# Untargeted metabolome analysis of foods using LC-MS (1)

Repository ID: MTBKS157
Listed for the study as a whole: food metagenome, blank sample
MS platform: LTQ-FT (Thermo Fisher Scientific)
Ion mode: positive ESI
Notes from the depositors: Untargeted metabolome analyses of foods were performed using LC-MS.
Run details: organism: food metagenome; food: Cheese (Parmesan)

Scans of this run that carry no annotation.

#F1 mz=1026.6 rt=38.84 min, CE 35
1001.4,"9999"
1008.6,"9839"
810.7,"7055"
1006.4,"6952"
923.5,"6215"
960.6,"3322"
945.7,"3114"
985.2,"2853"
992.8,"2825"
1012.0,"2492"
971.4,"2439"
811.7,"2415"
989.5,"2368"
1000.5,"2280"
1003.4,"2227"
962.7,"2179"
1002.3,"2121"

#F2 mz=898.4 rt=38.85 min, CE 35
810.6,"9999"
882.9,"6287"
881.4,"4139"
880.7,"3878"
830.9,"3470"
869.7,"3408"
862.3,"3132"
811.5,"2949"
835.2,"2908"
843.4,"2099"

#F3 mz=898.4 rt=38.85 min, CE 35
810.4,"9999"
864.5,"4067"
811.5,"3826"
881.0,"3306"
869.2,"3197"
882.8,"3153"
865.1,"2964"
843.5,"2658"
820.8,"1786"
884.8,"1752"

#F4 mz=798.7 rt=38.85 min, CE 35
745.5,"9999"
405.9,"9126"
778.9,"8863"
760.7,"7816"
771.5,"7768"
739.3,"6132"
713.5,"5329"
770.4,"4934"
783.0,"4906"
785.6,"4747"
769.3,"4577"

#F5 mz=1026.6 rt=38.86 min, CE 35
1008.9,"9999"
1001.5,"5209"
810.5,"3637"
923.5,"2798"
945.5,"2734"
1006.3,"2434"
1011.4,"2263"
960.6,"2090"
962.6,"2033"
1002.4,"1915"
1003.9,"1860"
835.2,"1752"
811.7,"1738"
992.8,"1672"
985.3,"1601"
858.0,"1561"
932.5,"1518"
971.2,"1361"
989.8,"1327"
1000.6,"1291"
908.9,"1273"

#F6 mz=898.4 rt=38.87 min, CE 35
810.7,"9999"
882.9,"6924"
881.4,"6829"
864.7,"6217"
811.6,"5897"
835.3,"5313"
810.0,"5249"
880.6,"3891"
884.9,"3670"
859.3,"3423"
814.8,"3348"

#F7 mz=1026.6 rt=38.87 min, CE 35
1008.8,"9999"
1006.3,"4587"
810.6,"4536"
985.0,"4204"
1001.4,"3852"
992.8,"3444"
962.6,"3171"
835.2,"3073"
953.3,"2939"
923.5,"2910"
994.4,"2749"
1011.3,"2502"
971.7,"2127"
1002.3,"2043"
959.9,"2033"
942.0,"1720"
956.2,"1708"
960.7,"1708"

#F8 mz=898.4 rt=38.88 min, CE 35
810.6,"9999"
881.0,"9234"
882.9,"8700"
835.1,"7742"
860.1,"7277"
811.7,"6270"
765.5,"4424"
878.6,"4383"
821.1,"4243"
835.9,"3540"
809.7,"3449"
770.5,"3398"
881.8,"3246"

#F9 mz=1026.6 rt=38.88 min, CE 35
1008.7,"9999"
1006.6,"7542"
810.6,"5248"
1001.5,"5052"
1002.8,"4773"
1011.2,"3604"
1012.3,"3578"
963.2,"3506"
962.3,"3407"
939.4,"2942"
971.3,"2931"
956.1,"2824"
923.7,"2698"
960.7,"2573"
994.6,"2482"
953.2,"2393"
1004.1,"2180"

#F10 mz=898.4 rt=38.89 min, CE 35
810.6,"9999"
864.7,"8957"
881.0,"5520"
811.5,"4271"
835.2,"4265"
859.8,"3641"
861.7,"3418"
882.6,"3248"
830.9,"3071"
878.8,"2958"
805.3,"2949"
883.2,"2946"
869.4,"2216"

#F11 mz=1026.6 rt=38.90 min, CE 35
1009.1,"9999"
1006.7,"4618"
1002.5,"3960"
962.7,"3550"
1001.4,"3305"
810.5,"2865"
945.7,"2758"
971.8,"2550"
981.8,"1816"
960.5,"1739"
1010.9,"1595"
811.7,"1499"
923.6,"1464"
952.2,"1431"
992.7,"1330"
961.5,"1307"
967.7,"1249"
1003.7,"1202"
830.9,"1193"
944.3,"1191"
971.1,"1185"

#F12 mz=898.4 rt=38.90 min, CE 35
810.6,"9999"
869.2,"7976"
864.6,"6365"
881.2,"5163"
835.5,"4972"
811.5,"4761"
862.7,"4049"
863.8,"3167"
797.9,"2968"
883.0,"2733"
884.5,"2719"

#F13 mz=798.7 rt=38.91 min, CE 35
406.1,"9999"
779.4,"9852"
745.2,"6485"
778.3,"4474"
771.4,"4189"
781.4,"4176"
780.6,"4066"

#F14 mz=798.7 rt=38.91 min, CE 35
783.6,"9999"
785.3,"9559"
770.1,"8258"
713.5,"6870"
745.5,"6400"
769.1,"6025"
405.8,"5663"
739.3,"4534"
767.1,"4161"
779.4,"3972"
782.5,"3681"

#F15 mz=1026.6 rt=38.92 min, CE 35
1008.9,"9999"
1001.4,"5091"
1006.3,"3681"
1002.4,"3337"
810.7,"3182"
923.5,"2979"
962.9,"2827"
989.5,"2699"
971.4,"2321"
928.3,"2216"
994.6,"2137"
960.6,"2113"
992.4,"2097"
985.4,"1706"
932.1,"1446"
993.8,"1409"
956.1,"1408"

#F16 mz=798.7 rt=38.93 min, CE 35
779.0,"9999"
745.6,"8192"
769.0,"7401"
781.7,"7205"
405.9,"6648"
777.6,"5944"
788.3,"5502"
742.7,"5054"
774.7,"4808"
784.8,"4448"

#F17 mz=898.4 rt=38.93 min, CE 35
810.7,"9999"
881.0,"5736"
811.5,"5174"
861.7,"3863"
864.7,"3287"
843.8,"2842"
881.6,"2839"
802.5,"2702"
888.1,"2698"

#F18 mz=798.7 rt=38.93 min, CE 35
769.2,"9999"
779.1,"6693"
405.8,"6319"
759.9,"5942"
780.0,"5642"
784.9,"4879"
738.7,"4552"
788.2,"4552"
770.7,"4423"
786.7,"4248"
776.8,"4174"

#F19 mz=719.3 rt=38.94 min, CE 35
707.5,"9999"
709.2,"8442"
706.3,"3232"
705.3,"3208"
706.9,"2766"
696.7,"2281"
694.1,"1969"
702.6,"1483"
704.4,"1459"
406.0,"1412"
665.3,"992"
695.1,"911"
692.9,"782"

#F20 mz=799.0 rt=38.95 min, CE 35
785.0,"9999"
779.3,"7366"
788.2,"7179"
783.7,"5871"
777.4,"4408"
769.0,"4335"
759.8,"4185"
781.9,"3444"

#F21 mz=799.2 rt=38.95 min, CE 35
781.5,"9999"
779.1,"4668"
785.0,"4320"
761.8,"4019"
739.2,"3916"
789.0,"3843"
773.6,"3790"
787.0,"3415"
766.3,"3192"
783.6,"3165"
406.1,"3089"
713.4,"2977"

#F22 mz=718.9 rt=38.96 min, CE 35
707.4,"9999"
709.3,"8622"
705.2,"3044"
694.2,"2124"
706.0,"1843"
696.9,"947"
703.0,"857"
704.3,"831"
695.9,"691"
521.9,"682"
550.4,"676"
710.4,"670"

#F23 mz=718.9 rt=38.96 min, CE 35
709.2,"9999"
707.5,"5756"
706.8,"2929"
705.6,"1854"
406.0,"1577"
693.9,"1537"
698.4,"1037"
685.7,"1016"
704.8,"1008"
687.4,"919"
550.5,"822"
644.4,"821"
672.6,"767"
694.7,"748"

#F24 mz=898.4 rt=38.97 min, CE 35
810.6,"9999"
864.3,"3827"
811.6,"3776"
834.8,"3714"
830.7,"3547"
861.8,"3260"
869.2,"3005"

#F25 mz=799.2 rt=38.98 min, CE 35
779.3,"9999"
781.5,"9676"
783.4,"9663"
784.1,"9638"
785.0,"9011"
405.9,"8283"
550.5,"6826"
788.3,"6586"
713.7,"6351"
779.9,"6332"

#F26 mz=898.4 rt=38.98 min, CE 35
810.6,"9999"
882.9,"8228"
830.6,"4465"
811.6,"3859"
820.6,"2965"
835.1,"2880"
864.5,"2848"
805.5,"2700"
859.9,"2326"
885.7,"2235"
406.0,"2216"
878.8,"2205"

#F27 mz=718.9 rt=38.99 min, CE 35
707.2,"9999"
709.3,"8056"
705.6,"2639"
708.1,"2414"
696.3,"1922"
406.1,"828"
710.0,"742"
643.8,"701"
550.5,"621"

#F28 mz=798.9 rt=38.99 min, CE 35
768.9,"9999"
781.5,"4500"
406.0,"4239"
785.1,"4228"
784.0,"3993"
550.5,"3836"
740.6,"3212"
701.8,"3181"

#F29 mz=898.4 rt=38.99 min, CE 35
810.6,"9999"
882.3,"5388"
881.0,"4460"
862.5,"4395"
864.5,"3785"
811.6,"3379"
859.9,"3369"
830.8,"3096"
809.4,"2983"
883.4,"2970"
861.2,"2752"

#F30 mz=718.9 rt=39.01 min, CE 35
707.3,"9999"
709.4,"4899"
705.8,"2710"
405.8,"1078"
695.0,"1017"
708.6,"958"
691.9,"942"
694.1,"671"
701.8,"590"
550.5,"563"
677.7,"554"
693.0,"544"
696.2,"541"

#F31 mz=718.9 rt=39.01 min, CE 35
707.4,"9999"
709.4,"8603"
708.8,"2068"
705.1,"1979"
704.3,"1680"
405.8,"1428"
705.8,"1366"
696.2,"1330"
675.8,"1184"
692.7,"818"
695.0,"718"
622.2,"710"

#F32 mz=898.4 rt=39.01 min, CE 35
810.6,"9999"
882.9,"7658"
881.2,"7006"
864.8,"6544"
811.5,"5059"
869.6,"4122"
878.7,"4090"
848.4,"4012"
884.9,"3348"
830.6,"2942"
861.4,"2836"
834.9,"2653"
810.0,"2477"

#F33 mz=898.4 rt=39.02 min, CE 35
810.5,"9999"
883.0,"4839"
864.7,"3666"
880.8,"3429"
881.7,"3393"
830.6,"2620"
840.2,"2058"
811.6,"1884"
835.1,"1770"
857.8,"1685"
821.4,"1644"

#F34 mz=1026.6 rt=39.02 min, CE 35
1008.9,"9999"
1006.5,"6707"
1001.9,"4482"
960.7,"4071"
810.6,"3450"
989.8,"3428"
945.7,"3316"
923.5,"3191"
1001.2,"2430"
985.5,"2381"
1003.0,"2243"
956.2,"2195"
971.1,"1995"
994.3,"1910"
1004.1,"1763"
739.3,"1615"
962.5,"1547"
924.8,"1487"
992.4,"1481"
811.5,"1461"

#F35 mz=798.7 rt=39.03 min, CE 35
781.8,"9999"
788.4,"9625"
768.9,"8035"
713.7,"7522"
745.6,"6065"
783.6,"5334"
778.0,"4821"
406.4,"4623"
779.3,"4508"
780.7,"4305"
405.8,"4299"
772.5,"4232"

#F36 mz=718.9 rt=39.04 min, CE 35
707.2,"9999"
709.3,"4243"
705.2,"2218"
704.1,"1263"
694.6,"1125"
405.9,"923"
708.2,"655"
683.6,"580"
710.0,"564"
550.4,"545"
692.4,"536"
665.4,"505"
698.0,"463"

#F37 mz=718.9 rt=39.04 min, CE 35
707.4,"9999"
709.4,"6137"
705.3,"2124"
706.5,"1412"
690.0,"1092"
696.4,"1074"
708.6,"820"
405.9,"796"
692.7,"767"
693.7,"694"
521.9,"559"
682.4,"540"

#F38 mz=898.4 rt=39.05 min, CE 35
810.6,"9999"
882.9,"6407"
860.1,"4767"
811.6,"4443"
885.0,"4250"
835.4,"4167"
881.5,"3211"
864.6,"3098"
836.6,"2654"
868.2,"2554"
807.3,"2340"

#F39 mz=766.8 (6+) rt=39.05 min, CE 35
862.3,"9999"
836.7,"9940"
810.5,"7914"
947.9,"6450"
875.0,"5659"
755.0,"4990"
758.4,"4301"
751.5,"4016"
842.9,"3654"
811.6,"2878"
406.0,"2231"
807.1,"2062"
718.9,"1850"
1045.3,"1765"
716.0,"1741"
875.8,"1615"
1970.3,"1586"
806.4,"1584"
748.3,"1544"
843.6,"1538"
1948.1,"1498"
837.8,"1446"
962.5,"1388"
736.3,"1369"
752.8,"1337"
858.7,"1308"
700.1,"1277"
805.3,"1276"

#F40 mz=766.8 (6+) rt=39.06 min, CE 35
862.3,"9999"
810.5,"6313"
842.9,"6225"
836.5,"4399"
874.9,"4240"
947.8,"3689"
758.6,"3471"
751.5,"3318"
811.6,"3130"
718.7,"2951"
1979.9,"2749"
806.6,"2573"
1994.6,"2500"
1991.2,"2355"
962.5,"2102"
755.6,"1651"
754.8,"1597"
805.4,"1463"
948.6,"1411"
792.9,"1394"
1045.5,"1390"
406.0,"1373"
715.9,"1304"
1940.9,"1248"
837.5,"1246"
1962.7,"1237"
875.6,"1119"
758.0,"1109"

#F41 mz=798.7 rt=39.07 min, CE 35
783.7,"9999"
768.8,"7083"
739.3,"6918"
788.1,"6458"
765.0,"5115"
745.4,"5036"
746.3,"4641"
774.7,"4634"
784.8,"4483"
550.5,"4348"
772.1,"4242"

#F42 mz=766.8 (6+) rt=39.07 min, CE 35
862.3,"9999"
1975.5,"7592"
836.7,"7543"
1988.9,"6982"
1976.7,"6899"
758.4,"6376"
875.1,"5693"
810.6,"5126"
1997.9,"4802"
843.0,"4714"
948.0,"4631"
806.4,"3879"
811.6,"3217"
1947.7,"3081"
1914.1,"2492"
716.1,"2448"
406.1,"2123"
755.0,"2064"
1990.8,"2058"
1952.2,"1800"
1983.7,"1688"
713.2,"1603"
751.4,"1554"
939.2,"1478"
919.5,"1444"
755.8,"1233"
1045.6,"1224"
1123.5,"1132"

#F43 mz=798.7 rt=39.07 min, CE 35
781.5,"9999"
771.0,"9169"
739.7,"7923"
784.7,"7216"
783.7,"6249"
779.4,"6204"
788.3,"5898"
764.0,"5725"
405.8,"5378"
769.0,"5314"
780.2,"4890"

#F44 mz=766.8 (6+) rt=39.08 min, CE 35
862.3,"9999"
836.9,"6664"
810.5,"6049"
758.4,"5566"
948.0,"4885"
755.1,"2900"
842.8,"2793"
807.1,"2707"
875.0,"2656"
811.6,"2527"
836.2,"2351"
806.1,"2033"
875.6,"2027"
751.4,"1844"
1912.7,"1697"
1045.5,"1439"
793.1,"1404"
858.8,"1388"
718.6,"1330"
406.0,"1315"
1902.6,"1313"
713.7,"1244"
1981.1,"1231"
803.4,"1184"
962.4,"1160"
1123.6,"1150"
843.5,"1132"
938.9,"1104"

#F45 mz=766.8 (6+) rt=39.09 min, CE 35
836.8,"9999"
875.1,"9633"
861.9,"8349"
810.6,"7787"
842.9,"7240"
862.5,"6991"
947.9,"5234"
758.4,"4133"
811.6,"3745"
962.5,"3481"
1945.9,"2932"
807.2,"2885"
1981.3,"2785"
751.2,"2717"
806.3,"2666"
1930.1,"2593"
405.8,"2544"
713.5,"2085"
752.0,"2084"
1045.2,"1994"
1880.8,"1955"
857.5,"1885"
1796.4,"1882"
855.3,"1881"
718.9,"1852"
1123.4,"1774"
1973.5,"1706"
1881.8,"1704"

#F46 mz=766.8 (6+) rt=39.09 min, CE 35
862.3,"9999"
810.6,"6987"
836.7,"6435"
758.5,"5165"
947.7,"4794"
875.2,"3935"
842.8,"3444"
811.6,"3042"
751.6,"2732"
718.9,"2634"
754.9,"2452"
843.5,"2414"
1950.4,"2076"
837.7,"2057"
962.7,"1961"
1992.7,"1871"
1045.8,"1830"
948.5,"1802"
858.8,"1795"
1923.7,"1782"
713.5,"1774"
406.0,"1741"
806.9,"1581"
716.0,"1568"
805.9,"1566"
700.4,"1400"
1123.4,"1354"
803.5,"1282"

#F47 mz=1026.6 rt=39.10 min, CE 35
1008.7,"9999"
810.5,"8354"
1011.2,"8135"
962.8,"7640"
1001.5,"7301"
961.0,"6990"
997.7,"4577"
952.3,"4493"
960.1,"4430"
811.6,"4298"
1002.7,"4183"
994.6,"3967"
1006.7,"3944"
985.4,"3826"
1009.4,"3745"
1000.8,"3731"
992.7,"3719"
923.9,"3578"
1013.3,"3461"
967.7,"3196"

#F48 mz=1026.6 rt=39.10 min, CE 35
1008.7,"9999"
1001.9,"5497"
960.4,"5488"
1001.1,"4938"
923.5,"4865"
810.6,"4814"
985.3,"4379"
1006.1,"4106"
962.6,"3613"
1006.7,"3518"
1000.5,"2903"
982.1,"2522"
994.4,"2394"
811.7,"2228"
1007.8,"2146"
1011.0,"2138"
987.3,"2081"
992.5,"1908"
956.2,"1894"
971.0,"1700"
932.2,"1647"

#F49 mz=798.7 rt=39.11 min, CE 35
788.5,"9999"
783.5,"8971"
786.4,"8394"
667.7,"4419"
784.8,"4213"
713.4,"4106"
781.7,"3895"
771.6,"3719"
781.1,"3687"
767.2,"3632"
739.2,"3429"

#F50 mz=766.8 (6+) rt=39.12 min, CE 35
862.3,"9999"
810.6,"6410"
836.7,"6327"
875.1,"6157"
758.3,"3752"
843.2,"3247"
947.5,"2507"
751.5,"2484"
755.0,"2457"
1997.8,"2456"
948.2,"2323"
1986.0,"2220"
811.6,"2181"
405.9,"1875"
807.5,"1860"
842.5,"1849"
716.2,"1778"
806.0,"1667"
806.8,"1598"
713.4,"1422"
962.7,"1395"
1013.1,"1246"
858.6,"1213"
749.5,"1202"
923.6,"1191"
1994.1,"1073"
719.3,"1051"
1962.7,"933"

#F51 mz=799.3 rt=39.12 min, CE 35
784.9,"9999"
781.0,"7982"
783.7,"7318"
405.8,"6398"
778.9,"6000"
788.2,"4891"
781.8,"4268"
787.1,"4250"
769.3,"4157"
